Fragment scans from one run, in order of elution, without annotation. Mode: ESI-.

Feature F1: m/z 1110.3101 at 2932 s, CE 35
431.4890 22
510.2496 20
569.5665 7
647.3286 21
771.0530 15
934.1967 100
934.8982 17
1077.4653 12
1091.6793 15

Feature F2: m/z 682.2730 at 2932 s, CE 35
524.2188 5
590.3683 17
621.4335 16
622.3735 74
632.3923 12
638.1867 20
649.5966 24
650.3417 100
663.3845 4
664.3802 28

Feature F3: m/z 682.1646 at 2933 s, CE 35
523.2241 8
589.3431 17
590.3846 7
621.2772 75
622.2948 27
631.2982 13
649.2771 100
650.3482 38
663.2791 30
664.3100 9

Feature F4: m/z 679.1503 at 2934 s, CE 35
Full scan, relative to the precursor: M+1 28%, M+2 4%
635.2516 100

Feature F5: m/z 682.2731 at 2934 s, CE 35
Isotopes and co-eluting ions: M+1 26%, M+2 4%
589.4662 11
590.3237 18
621.3108 36
622.3853 79
632.3179 17
638.2336 14
649.3828 52
650.3101 100
663.5165 13
664.3661 25

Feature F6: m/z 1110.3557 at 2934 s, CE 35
976.3431 67
1006.3473 56
1010.5830 59
1065.1296 63
1066.6920 100
1090.2864 75

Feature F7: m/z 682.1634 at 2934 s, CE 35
523.3484 7
589.2809 16
621.2785 82
622.2866 27
631.3505 12
632.3057 7
649.3309 100
650.3157 42
663.3260 28
664.2829 10

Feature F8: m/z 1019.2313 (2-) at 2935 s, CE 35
455.3653 18
493.1657 13
563.4708 14
631.1110 35
635.2159 100
841.4487 12
843.5834 87
975.3068 57
989.2985 19
1001.6359 13

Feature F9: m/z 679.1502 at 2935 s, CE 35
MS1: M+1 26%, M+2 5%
635.2510 100

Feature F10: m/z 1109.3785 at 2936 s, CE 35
367.3911 11
639.1962 17
801.3657 100
933.5719 47
960.4420 96
1090.7743 32

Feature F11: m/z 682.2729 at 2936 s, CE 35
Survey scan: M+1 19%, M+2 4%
589.4229 10
590.4477 16
621.2800 46
622.3459 67
632.4344 14
638.2504 12
649.3135 59
650.3309 100
663.3086 17
664.3729 24

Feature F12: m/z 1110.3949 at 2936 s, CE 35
516.1331 59
633.3088 100
772.2126 43
832.4371 19
904.2941 19
933.3694 19
934.6241 65
1037.8181 40

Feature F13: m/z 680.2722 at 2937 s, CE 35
588.3087 3
620.3174 13
630.3480 3
636.2170 100
648.3478 20
662.3193 6

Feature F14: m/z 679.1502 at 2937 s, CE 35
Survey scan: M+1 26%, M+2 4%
635.2302 100

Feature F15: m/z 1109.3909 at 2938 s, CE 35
519.3536 37
563.3402 100
577.2499 15
604.1680 22
703.3779 27
913.3096 52
933.6570 19
1046.6432 19
1064.6409 42
1091.9348 30

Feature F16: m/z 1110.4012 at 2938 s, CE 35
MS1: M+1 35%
522.4789 100
840.4790 85
900.6572 66
1073.6992 39

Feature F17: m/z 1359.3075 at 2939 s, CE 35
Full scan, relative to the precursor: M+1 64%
1331.2698 100

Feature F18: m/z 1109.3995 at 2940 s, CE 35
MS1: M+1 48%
517.5380 69
868.5164 73
925.3560 30
933.7635 73
937.2900 42
1046.3694 53
1056.6512 59
1065.4146 63
1090.3953 73
1091.4543 100

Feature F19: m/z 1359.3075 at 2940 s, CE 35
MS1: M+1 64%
635.2926 56
1315.7177 100

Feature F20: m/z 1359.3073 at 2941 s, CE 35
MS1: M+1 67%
1275.5334 100
1315.4679 30

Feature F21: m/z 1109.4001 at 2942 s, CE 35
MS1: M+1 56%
647.1283 31
695.4022 9
701.4232 27
774.2150 9
818.6194 13
933.8239 27
983.0260 6
1065.4868 100
1090.4651 20
1091.4785 29

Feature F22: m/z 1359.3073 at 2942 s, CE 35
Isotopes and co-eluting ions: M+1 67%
575.2319 59
812.1365 100

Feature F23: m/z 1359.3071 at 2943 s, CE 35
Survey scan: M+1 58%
1183.4739 100

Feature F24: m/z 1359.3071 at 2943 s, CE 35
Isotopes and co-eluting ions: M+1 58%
624.2924 90
647.3981 100
1329.6129 98

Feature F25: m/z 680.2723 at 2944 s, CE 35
522.4061 5
544.3779 3
588.2499 16
604.2495 4
620.2845 71
630.3470 14
636.1790 95
647.6331 11
648.3990 100
662.4095 21

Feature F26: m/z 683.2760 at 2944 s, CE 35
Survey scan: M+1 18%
590.3441 14
591.3314 14
622.3961 76
623.4424 60
632.3260 11
633.3893 11
650.3002 100
651.3707 95
664.3430 24
665.3793 20

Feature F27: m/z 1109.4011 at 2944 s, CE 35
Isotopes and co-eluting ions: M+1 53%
545.3959 20
658.2575 51
896.3533 25
948.0332 63
989.6490 50
994.1238 28
1025.7305 44
1078.5265 45
1092.7019 100

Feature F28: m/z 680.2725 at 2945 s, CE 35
522.2867 4
587.7239 3
588.3986 17
604.4085 6
619.7083 3
620.4072 60
630.3332 11
636.2249 63
648.2772 100
662.4446 19

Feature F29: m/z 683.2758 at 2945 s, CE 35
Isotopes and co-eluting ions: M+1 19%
590.5587 7
591.4294 18
622.3868 28
623.4180 63
633.3972 11
649.7756 8
650.5196 33
651.3586 100
664.2310 7
665.3593 28

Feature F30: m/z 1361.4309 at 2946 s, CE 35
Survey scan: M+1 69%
594.4860 14
635.5109 100
636.2422 31
678.9996 39
1328.6384 31

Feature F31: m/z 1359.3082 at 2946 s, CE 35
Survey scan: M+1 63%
635.3080 23
636.0657 100

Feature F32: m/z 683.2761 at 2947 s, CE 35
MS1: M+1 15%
591.3124 18
621.4037 9
622.3197 48
623.3138 64
632.3332 9
633.2892 16
650.3077 56
651.3326 100
664.2862 13
665.3925 27

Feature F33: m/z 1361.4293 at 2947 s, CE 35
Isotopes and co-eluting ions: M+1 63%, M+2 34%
636.6860 21
679.3339 100
680.1903 90
1099.5959 18
1165.6403 20
1263.4604 59
1333.7377 56

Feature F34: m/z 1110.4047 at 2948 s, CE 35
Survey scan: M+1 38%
501.2419 17
634.3539 6
704.2265 20
797.3247 27
880.3346 76
930.6211 8
1047.3977 10
1066.6604 100
1092.3276 14

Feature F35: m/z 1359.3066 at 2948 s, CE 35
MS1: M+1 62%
575.6298 10
593.4415 11
594.2004 13
635.2159 52
636.2029 100
678.4786 18
679.1766 8
679.9585 13
1019.0841 10
1316.3071 9

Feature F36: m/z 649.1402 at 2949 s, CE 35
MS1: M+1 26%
464.2112 9
465.3148 6
491.3160 11
492.2926 100
545.3851 9
589.3063 17
603.3373 6
605.3774 10
621.3269 35
631.3973 28

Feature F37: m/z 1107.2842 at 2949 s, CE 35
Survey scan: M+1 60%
516.1520 10
545.2821 9
875.2960 42
931.5836 27
963.6411 28
1019.7625 56
1047.7417 61
1075.4827 100
1087.1523 39
1089.5884 34

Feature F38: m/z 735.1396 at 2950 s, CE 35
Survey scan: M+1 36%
577.2338 3
647.2232 100
690.8941 3

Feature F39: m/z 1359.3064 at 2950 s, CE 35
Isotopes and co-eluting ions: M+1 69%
504.2086 3
575.1255 6
575.9763 3
594.2655 11
635.1750 100
636.2511 79
679.0109 16
680.0635 10
1271.0865 4
1316.0225 14

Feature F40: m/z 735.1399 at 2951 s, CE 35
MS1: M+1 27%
647.2232 100
690.9990 2

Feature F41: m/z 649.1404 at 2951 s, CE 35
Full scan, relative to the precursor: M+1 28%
464.2609 10
465.3934 9
492.3232 100
545.2971 9
587.3197 6
588.3766 10
589.3682 30
605.3141 14
621.3671 35
631.4470 27

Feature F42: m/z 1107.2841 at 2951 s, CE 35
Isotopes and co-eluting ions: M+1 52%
497.1631 71
653.3989 33
661.6793 64
667.5593 51
756.0868 55
919.2988 50
930.8552 75
1057.8403 100
1089.5090 47

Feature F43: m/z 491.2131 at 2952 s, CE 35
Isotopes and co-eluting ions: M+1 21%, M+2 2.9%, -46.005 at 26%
445.2726 100

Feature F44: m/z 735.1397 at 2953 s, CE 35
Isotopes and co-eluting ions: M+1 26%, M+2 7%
647.2036 100
690.9907 2

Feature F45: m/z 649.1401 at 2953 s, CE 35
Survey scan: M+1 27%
465.3720 9
492.2707 100
587.4112 14
588.2631 65
589.3539 61
605.5328 20
606.3415 31
607.3588 18
621.3696 49
631.4138 35

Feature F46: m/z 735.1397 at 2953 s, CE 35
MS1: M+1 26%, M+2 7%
577.2967 3
578.1574 3
592.4404 2
648.1193 100

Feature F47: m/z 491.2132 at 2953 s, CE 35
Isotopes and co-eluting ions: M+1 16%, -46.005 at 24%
445.2780 100

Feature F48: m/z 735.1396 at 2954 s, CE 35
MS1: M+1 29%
578.2884 2
591.6078 3
647.3232 11
648.2386 100
718.0649 3

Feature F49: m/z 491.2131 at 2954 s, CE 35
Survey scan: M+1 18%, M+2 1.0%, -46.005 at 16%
445.2599 100

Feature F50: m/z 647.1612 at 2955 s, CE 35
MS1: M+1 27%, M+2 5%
587.2687 100
605.2243 35

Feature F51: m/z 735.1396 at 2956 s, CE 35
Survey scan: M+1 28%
647.2585 10
648.3061 100
691.9471 2
718.2865 3

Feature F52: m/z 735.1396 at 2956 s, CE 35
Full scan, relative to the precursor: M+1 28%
547.2631 2
635.3465 3
647.1632 12
648.1747 12
649.2086 100
693.1569 6
719.2023 4

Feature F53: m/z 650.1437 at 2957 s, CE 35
492.2731 43
493.2874 46
588.2786 19
589.3149 39
590.2708 100
607.2643 17
608.3253 46
622.3665 11
631.3112 12
632.3299 17

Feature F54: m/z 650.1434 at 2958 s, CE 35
492.2582 33
493.2575 10
588.3194 25
589.2886 86
590.2647 100
606.2529 28
607.2577 41
608.2465 43
631.3871 11
632.3838 16

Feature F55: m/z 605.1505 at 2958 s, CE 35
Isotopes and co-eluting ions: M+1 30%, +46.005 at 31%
269.0381 100
311.1330 4
443.2513 6
455.2839 3
473.2098 32
545.2061 49
563.2601 61

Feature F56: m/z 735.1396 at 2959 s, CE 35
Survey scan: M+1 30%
647.2453 10
648.2008 12
649.2213 100
692.8012 2
719.3216 3

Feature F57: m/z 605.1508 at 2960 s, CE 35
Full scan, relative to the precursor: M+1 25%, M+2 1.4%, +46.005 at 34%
269.0576 100
311.1406 4
443.1495 6
473.2352 30
545.2059 51
563.2105 65

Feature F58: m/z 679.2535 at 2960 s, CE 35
602.8286 3
603.5006 13
635.2372 100
647.2006 37

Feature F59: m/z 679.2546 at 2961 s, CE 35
603.3687 20
635.2570 100
647.2490 41

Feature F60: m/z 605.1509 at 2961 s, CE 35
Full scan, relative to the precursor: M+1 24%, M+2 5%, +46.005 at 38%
269.1323 100
311.1450 5
443.3101 7
455.2377 2
473.2825 34
545.2205 54
563.2349 66

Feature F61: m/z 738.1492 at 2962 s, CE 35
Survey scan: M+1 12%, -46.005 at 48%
561.5552 2
594.0458 4
648.1880 14
649.2611 14
650.2601 100
693.7110 2
720.3591 3

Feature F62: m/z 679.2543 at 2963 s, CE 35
602.5153 3
603.3638 20
635.2236 100
646.4927 5
647.3291 39

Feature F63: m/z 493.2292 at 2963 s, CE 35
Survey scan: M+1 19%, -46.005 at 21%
349.2983 5
391.2979 2
447.2803 100
475.4142 2

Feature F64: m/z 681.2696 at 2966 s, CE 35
523.3582 6
589.3651 16
604.2347 14
605.4265 16
621.2795 55
631.4235 9
637.4503 13
648.2115 24
649.2952 100
663.4498 19

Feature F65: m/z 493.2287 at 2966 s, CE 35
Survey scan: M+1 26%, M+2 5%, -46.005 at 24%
447.3368 100

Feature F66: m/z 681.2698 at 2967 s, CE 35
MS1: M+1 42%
523.2638 6
589.3713 12
604.2668 5
605.4216 14
621.2631 55
631.3353 11
637.2341 20
648.2311 15
649.3815 100
663.2986 23

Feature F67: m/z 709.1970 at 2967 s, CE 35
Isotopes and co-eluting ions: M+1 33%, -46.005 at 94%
220.9748 31
235.0466 19
533.5932 45
537.1702 14
570.9598 20
649.4813 100
665.7115 29
667.5782 38
673.3857 14
691.6469 15

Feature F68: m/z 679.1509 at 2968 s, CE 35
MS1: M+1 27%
602.5917 6
603.3824 28
635.2437 100
646.4929 10
647.3018 55

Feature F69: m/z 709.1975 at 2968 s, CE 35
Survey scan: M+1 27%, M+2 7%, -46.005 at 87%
431.4162 68
481.5613 61
505.3111 49
515.1258 52
533.3747 100
547.2807 43
629.3190 81
631.7477 44
690.6120 58
692.7120 95

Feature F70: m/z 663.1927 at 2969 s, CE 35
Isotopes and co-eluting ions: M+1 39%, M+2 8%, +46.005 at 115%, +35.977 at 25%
529.5009 4
545.3461 11
577.3121 5
590.1478 4
603.4600 4
617.1389 3
619.2615 100
621.5392 3
645.2353 40
645.8420 7

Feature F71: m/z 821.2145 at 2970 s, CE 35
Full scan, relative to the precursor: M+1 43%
777.3001 100

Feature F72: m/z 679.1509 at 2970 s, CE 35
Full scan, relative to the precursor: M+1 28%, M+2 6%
602.5693 3
603.3802 17
635.2466 100
646.4750 8
647.3833 35

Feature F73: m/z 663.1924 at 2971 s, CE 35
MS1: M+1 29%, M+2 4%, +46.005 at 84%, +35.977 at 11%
545.3191 18
563.2380 7
619.2001 100
645.1516 34

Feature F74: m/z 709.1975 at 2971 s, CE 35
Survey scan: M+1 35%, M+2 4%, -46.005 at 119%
439.2749 48
500.7831 86
533.3040 100
547.0769 18
562.1852 26
565.1155 23
623.4025 23
649.1158 27
665.2748 21
667.3676 46

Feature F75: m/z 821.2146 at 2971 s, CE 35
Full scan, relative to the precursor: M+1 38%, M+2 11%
777.2739 100

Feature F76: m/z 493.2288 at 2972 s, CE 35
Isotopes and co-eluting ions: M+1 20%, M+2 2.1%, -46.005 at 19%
349.4008 3
350.2672 6
391.7019 3
412.8694 3
447.3085 30
448.2926 100
475.4666 10
476.4062 3

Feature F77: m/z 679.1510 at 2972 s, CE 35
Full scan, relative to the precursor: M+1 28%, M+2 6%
603.2729 33
635.2406 100
646.3311 9
647.2980 58
661.4775 3

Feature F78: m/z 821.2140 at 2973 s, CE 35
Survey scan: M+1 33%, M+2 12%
777.2658 100

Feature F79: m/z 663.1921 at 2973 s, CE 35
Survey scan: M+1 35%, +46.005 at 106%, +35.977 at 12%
545.1956 16
563.3326 7
618.7142 8
619.3294 100
645.2371 37

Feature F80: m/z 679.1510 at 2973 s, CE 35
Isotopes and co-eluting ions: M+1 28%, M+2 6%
588.2636 3
603.3603 33
604.3179 32
620.3431 6
635.7354 8
636.3757 28
647.2881 100
648.2690 78
661.3953 6
662.3694 5

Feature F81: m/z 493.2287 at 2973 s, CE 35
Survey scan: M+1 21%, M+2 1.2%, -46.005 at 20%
174.7925 2
322.3241 4
349.3846 3
350.3480 3
447.2795 10
448.4065 100
471.7472 2
475.4660 5
476.2873 4
479.1350 3

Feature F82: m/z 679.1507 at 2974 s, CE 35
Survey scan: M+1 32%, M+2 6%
603.3129 38
604.3979 26
619.6273 3
620.3220 5
635.4009 5
636.2720 22
647.2857 100
648.3675 73
661.5886 8
662.4415 4

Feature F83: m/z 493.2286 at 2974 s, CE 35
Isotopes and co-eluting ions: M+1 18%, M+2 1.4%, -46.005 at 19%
288.0291 5
303.0727 13
304.3190 6
313.0570 19
376.3969 6
392.3272 6
448.3788 100
450.3782 13
475.4090 33
476.3312 5

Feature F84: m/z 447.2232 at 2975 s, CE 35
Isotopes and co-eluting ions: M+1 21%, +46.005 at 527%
148.9149 5
158.9272 3
161.0706 32
191.0659 3
279.2353 10
315.1717 100

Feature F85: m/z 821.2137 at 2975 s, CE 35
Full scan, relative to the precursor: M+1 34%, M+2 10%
777.3116 100

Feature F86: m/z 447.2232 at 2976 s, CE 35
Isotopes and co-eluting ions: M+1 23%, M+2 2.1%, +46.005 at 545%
148.8485 4
158.8372 4
160.9956 34
315.2201 100

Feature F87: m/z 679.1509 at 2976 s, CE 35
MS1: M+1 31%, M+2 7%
603.3243 45
604.3421 22
619.4072 4
620.2736 8
635.2658 6
636.2927 17
647.2856 100
648.3111 63
661.4925 9
662.3538 6

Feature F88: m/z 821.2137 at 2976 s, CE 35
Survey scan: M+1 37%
777.2599 100

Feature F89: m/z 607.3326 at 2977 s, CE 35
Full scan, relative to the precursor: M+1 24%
269.0443 99
270.0664 63
271.0352 78
445.2262 14
473.5239 10
474.3773 9
475.3826 42
547.1762 64
564.2534 8
565.2580 100

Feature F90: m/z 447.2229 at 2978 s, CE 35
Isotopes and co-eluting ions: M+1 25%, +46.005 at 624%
149.0126 2
158.9743 4
160.9794 29
315.2453 100
403.3432 3

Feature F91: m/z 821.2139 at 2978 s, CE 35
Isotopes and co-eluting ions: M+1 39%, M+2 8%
777.2800 100

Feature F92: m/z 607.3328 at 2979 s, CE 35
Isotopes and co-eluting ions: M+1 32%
269.1126 100
270.1699 71
271.1646 72
473.4934 9
474.3257 8
475.2395 68
546.5193 16
547.3907 45
564.4827 16
565.2640 93

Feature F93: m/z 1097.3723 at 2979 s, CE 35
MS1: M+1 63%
455.4795 8
533.6525 12
551.7209 10
571.2206 12
921.5273 100
962.4290 8
994.4690 13
1053.1078 23
1067.6567 13
1079.5909 30

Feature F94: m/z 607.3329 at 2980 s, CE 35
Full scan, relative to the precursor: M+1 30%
269.0630 100
270.0953 67
271.1158 61
445.3569 8
473.3647 9
474.1752 8
475.2078 53
547.2533 62
564.5208 21
565.2857 90

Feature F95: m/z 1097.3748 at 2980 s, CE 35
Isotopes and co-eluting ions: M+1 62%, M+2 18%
382.8709 14
455.3213 7
546.4344 11
623.2502 7
751.3747 18
899.3334 16
921.4192 100
950.4355 8
975.2621 28
1079.3102 28

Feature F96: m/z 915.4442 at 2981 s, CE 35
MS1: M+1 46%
447.0195 10
651.1048 12
736.6431 15
739.3716 11
776.9832 11
827.5540 19
835.4409 11
870.4503 26
871.5136 100
897.3074 33

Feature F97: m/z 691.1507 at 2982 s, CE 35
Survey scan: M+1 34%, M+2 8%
269.1719 35
515.5322 26
545.2952 81
563.3406 62
589.9152 36
590.5782 47
591.5421 39
604.9763 16
631.5191 13
647.3049 100

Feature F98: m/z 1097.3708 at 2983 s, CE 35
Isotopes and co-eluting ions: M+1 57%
543.2759 8
757.6344 8
762.3711 8
921.4486 100
1035.3145 7
1052.8623 21
1053.5276 7
1054.7941 12
1063.6196 15
1065.0994 11

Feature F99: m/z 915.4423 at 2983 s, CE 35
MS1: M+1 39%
605.2256 10
736.4072 19
751.3574 22
777.3365 12
783.4052 12
825.3788 10
856.4966 9
871.2828 100
871.9101 23
897.1201 33

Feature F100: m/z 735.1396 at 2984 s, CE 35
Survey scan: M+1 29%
647.1977 100
690.8615 7

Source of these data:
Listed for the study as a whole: Petroselinum crispum, blank sample
MS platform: LTQ-FT (Thermo Fisher Scientific)
Run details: organism: Petroselinum crispum; cultivar: Paramount; treatment: cultivation shelf grown, 15N labeled; tissue: shoot
Dataset: LC-MS analysis of parsley
Accession: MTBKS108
